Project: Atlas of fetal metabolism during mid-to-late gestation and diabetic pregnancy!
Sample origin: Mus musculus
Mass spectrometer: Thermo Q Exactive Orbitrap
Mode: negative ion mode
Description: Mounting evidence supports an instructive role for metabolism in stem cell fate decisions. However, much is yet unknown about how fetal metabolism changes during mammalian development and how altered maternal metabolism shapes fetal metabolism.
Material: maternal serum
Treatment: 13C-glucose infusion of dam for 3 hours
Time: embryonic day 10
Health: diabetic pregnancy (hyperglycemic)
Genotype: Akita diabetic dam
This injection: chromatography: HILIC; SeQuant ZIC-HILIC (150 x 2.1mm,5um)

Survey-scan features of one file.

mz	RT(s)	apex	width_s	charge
200.9419	607	1.3e4	24	-
294.9043	607	1.3e4	17	-
316.8867	607	1.0e4	17	-
139.0054	607	1.0e4	14	-
185.9405	607	9.4e3	17	-
96.9585	610	4.2e5	14	-
369.0037	610	3.1e5	45	1
100.9840	610	2.8e5	80	-
158.9424	610	8.2e4	24	-
176.9406	610	7.7e4	27	-
140.9639	610	7.5e4	27	1
236.0222	610	7.2e4	17	-
122.9659	610	6.2e4	27	-
196.9275	610	3.5e4	20	-
224.9145	610	3.4e4	21	-
367.0085	610	3.2e4	48	-
368.0074	610	3.2e4	48	-
286.0121	610	2.7e4	24	-
206.0452	610	2.5e4	24	-
132.9827	610	2.4e4	27	-
188.9380	610	2.4e4	21	-
180.9566	610	2.3e4	24	-
140.9767	610	2.3e4	21	-
250.0357	610	2.1e4	24	-
282.0065	610	2.0e4	21	-
268.0702	610	1.9e4	21	-
166.9558	610	1.7e4	21	-
192.9182	610	1.6e4	14	-
250.9466	610	1.6e4	21	-
258.9197	610	1.5e4	21	-
94.9696	610	1.4e4	17	-
138.9399	610	1.4e4	17	-
406.0326	610	1.4e4	17	-
173.9562	610	1.4e4	17	-
236.9203	610	1.3e4	17	-
154.9456	610	1.3e4	21	-
276.9309	610	1.2e4	17	-
158.9744	610	1.2e4	17	-
152.9697	610	1.1e4	17	-
167.9426	610	1.0e4	14	-
